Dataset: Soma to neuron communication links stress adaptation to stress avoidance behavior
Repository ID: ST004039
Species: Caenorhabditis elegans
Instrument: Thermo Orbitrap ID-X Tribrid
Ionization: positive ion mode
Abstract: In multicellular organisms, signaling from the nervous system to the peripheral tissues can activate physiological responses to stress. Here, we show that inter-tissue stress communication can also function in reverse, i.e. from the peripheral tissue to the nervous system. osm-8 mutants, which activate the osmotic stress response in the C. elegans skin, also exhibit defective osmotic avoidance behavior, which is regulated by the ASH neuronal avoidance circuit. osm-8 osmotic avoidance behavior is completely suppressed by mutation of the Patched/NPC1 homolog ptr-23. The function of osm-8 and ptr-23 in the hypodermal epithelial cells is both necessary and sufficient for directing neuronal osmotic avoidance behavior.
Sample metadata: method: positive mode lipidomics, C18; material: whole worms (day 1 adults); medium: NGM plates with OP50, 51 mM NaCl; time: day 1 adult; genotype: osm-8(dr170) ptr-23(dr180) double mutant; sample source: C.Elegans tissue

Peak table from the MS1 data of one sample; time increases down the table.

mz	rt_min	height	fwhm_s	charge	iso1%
368.2278	13.47	1.3e5	20	-	-
436.3419	13.50	9.4e5	49	-	-
362.2172	13.50	7.7e5	58	1	19
346.2223	13.50	5.5e5	56	-	-
406.2434	13.50	5.2e5	52	1	20
408.2590	13.50	4.2e5	29	1	18
350.2172	13.50	4.2e5	49	1	16
392.2642	13.50	3.3e5	27	-	-
464.2852	13.50	2.9e5	46	-	-
478.3889	13.50	2.3e5	47	1	29
316.2117	13.50	2.3e5	105	-	-
1034.7976	13.50	1.8e5	9	-	-
462.2695	13.50	1.8e5	56	-	-
416.2642	13.50	1.7e5	50	-	-
330.2274	13.50	1.7e5	58	-	-
358.2223	13.50	1.6e5	56	-	-
522.3271	13.50	1.5e5	46	-	-
492.2801	13.50	1.4e5	56	-	-
424.2541	13.50	1.4e5	32	-	-
610.1840	13.53	1.2e6	8	1	48
784.5851	13.53	5.9e5	9	1	53
832.5823	13.53	4.2e5	9	1	49
448.2903	13.53	3.7e5	52	1	21
738.5431	13.53	2.6e5	9	1	50
632.5248	13.53	2.4e5	18	1	44
434.2747	13.53	2.3e5	85	1	23
388.2693	13.53	2.3e5	55	1	29
418.2797	13.53	2.0e5	53	-	-
700.5274	13.53	2.0e5	11	1	40
402.2849	13.53	1.7e5	38	-	-
406.2797	13.53	1.7e5	49	-	-
506.3322	13.53	1.6e5	37	1	27
676.5275	13.53	1.6e5	9	-	-
504.3165	13.53	1.5e5	21	-	-
868.6536	13.53	1.4e5	9	-	-
490.3372	13.53	1.4e5	34	-	-
306.1910	13.55	2.8e5	49	-	-
478.3009	13.55	2.4e5	35	-	-
462.3060	13.55	2.3e5	44	1	35
386.2536	13.55	1.8e5	58	-	-
